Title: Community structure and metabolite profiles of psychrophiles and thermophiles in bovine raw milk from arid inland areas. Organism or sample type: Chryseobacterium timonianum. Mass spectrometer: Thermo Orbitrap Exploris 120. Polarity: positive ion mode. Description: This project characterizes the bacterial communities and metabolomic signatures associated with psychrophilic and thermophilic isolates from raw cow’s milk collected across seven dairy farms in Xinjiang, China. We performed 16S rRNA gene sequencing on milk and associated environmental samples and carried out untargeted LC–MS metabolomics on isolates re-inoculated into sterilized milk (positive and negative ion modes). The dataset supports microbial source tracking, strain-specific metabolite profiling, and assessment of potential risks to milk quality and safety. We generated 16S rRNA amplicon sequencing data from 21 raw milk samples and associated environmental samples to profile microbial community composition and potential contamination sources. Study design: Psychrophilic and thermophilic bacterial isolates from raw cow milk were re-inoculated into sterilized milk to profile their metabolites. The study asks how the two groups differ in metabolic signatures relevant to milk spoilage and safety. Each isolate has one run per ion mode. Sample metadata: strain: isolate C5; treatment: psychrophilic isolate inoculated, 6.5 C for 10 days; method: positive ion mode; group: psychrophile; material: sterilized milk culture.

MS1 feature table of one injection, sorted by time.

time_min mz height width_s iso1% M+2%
6.47 414.229 1.7e5 3 - -
6.47 591.938 8.9e4 3 - -
6.47 403.233 7.5e4 3 - -
6.48 339.233 3.2e5 3 31 -
6.48 527.906 1.7e5 29 - -
6.48 425.234 1.6e5 4 - -
6.48 668.179 8.1e4 7 - -
6.49 495.346 3.4e5 3 45 -
6.49 433.179 2.1e5 2 - -
6.49 652.476 1.4e5 8 92 -
6.49 214.217 9.1e4 1 - -
6.49 309.207 1.5e5 3 - -
6.49 601.455 1.1e5 3 - -
6.49 424.366 1.1e5 7 - -
6.49 451.322 1.0e5 2 - -
6.49 642.112 9.8e4 4 - -
6.49 574.408 9.1e4 4 - -
6.50 505.391 3.0e5 13 57 -
6.50 654.953 1.6e5 3 76 -
6.50 711.523 1.3e5 8 - -
6.50 478.237 1.3e5 2 - -
6.50 354.301 1.0e5 2 - -
6.50 351.179 9.9e4 2 - -
6.50 666.993 9.7e4 5 - -
6.50 837.704 9.5e4 5 - -
6.50 450.206 9.4e4 2 - -
6.50 334.312 9.3e4 5 - -
6.50 411.363 9.3e4 7 - -
6.50 333.148 8.6e4 2 - -
6.50 355.071 7.9e4 2 - -
6.50 644.980 1.6e5 23 - -
6.50 423.364 1.5e5 5 - -
6.50 338.140 1.1e5 1 - -
6.50 439.358 1.1e5 2 - -
6.50 392.844 8.7e4 2 - -
6.50 337.275 8.5e4 19 - -
6.50 215.126 8.0e4 4 - -
6.50 772.586 7.9e4 5 - -
6.51 311.165 3.4e5 4 - -
6.51 447.179 2.1e5 5 34 -
6.51 808.585 1.3e5 19 - -
6.51 312.169 1.2e5 1 - -
6.51 111.522 1.1e5 4 - -
6.51 441.374 1.0e5 3 - -
6.51 316.249 8.9e4 1 - -
6.51 359.242 8.8e4 9 - -
6.51 437.343 4.5e5 3 38 -
6.51 372.349 2.1e5 3 - -
6.51 394.330 1.9e5 2 - -
6.51 665.522 1.3e5 7 - -
6.51 260.202 1.2e5 1 - -
6.51 593.414 8.9e4 2 - -
6.51 521.140 8.3e4 6 - -
6.51 338.231 8.2e4 1 - -
6.52 326.379 4.1e5 4 - -
6.52 277.217 1.8e5 8 - -
6.52 814.635 1.4e5 29 - -
6.52 421.233 1.0e5 5 - -
6.52 702.508 1.0e5 5 - -
6.53 369.207 1.2e5 3 - -
6.53 391.190 1.1e5 2 - -
6.53 834.599 9.7e4 7 - -
6.53 281.248 9.1e4 3 - -
6.53 624.943 2.9e5 24 - -
6.53 295.228 2.8e5 8 - -
6.53 850.625 1.6e5 4 - -
6.53 591.939 1.4e5 5 - -
6.53 343.287 9.3e4 3 - -
6.53 449.255 7.8e4 1 - -
6.54 229.159 2.1e5 3 - -
6.54 446.331 1.2e5 3 - -
6.54 573.909 1.2e5 3 - -
6.54 496.422 1.0e5 3 - -
6.54 715.430 9.5e4 1 - -
6.54 371.317 9.1e4 5 - -
6.54 935.511 7.5e4 2 - -
6.54 471.348 7.4e4 4 - -
6.54 158.962 6.9e4 3 - -
6.54 392.342 2.0e5 4 - -
6.54 408.183 1.7e5 1 - -
6.54 726.522 1.5e5 18 - -
6.54 764.028 1.4e5 6 - -
6.54 564.063 1.3e5 2 - -
6.54 811.605 1.0e5 20 - -
6.54 579.334 1.0e5 5 - -
6.54 579.530 9.2e4 3 - -
6.54 725.385 8.9e4 3 - -
6.55 312.254 2.7e5 3 - -
6.55 646.955 2.2e5 36 - -
6.55 562.354 2.2e5 4 - -
6.55 258.072 1.9e5 2 - -
6.55 429.090 1.7e5 3 - -
6.55 630.462 1.6e5 9 - -
6.55 563.358 1.3e5 3 - -
6.55 523.474 1.1e5 17 - -
6.55 595.158 9.9e4 6 - -
6.55 131.534 9.1e4 1 - -
6.55 213.114 8.8e4 2 - -
6.55 584.336 7.5e4 2 - -
6.55 438.381 7.4e4 2 - -
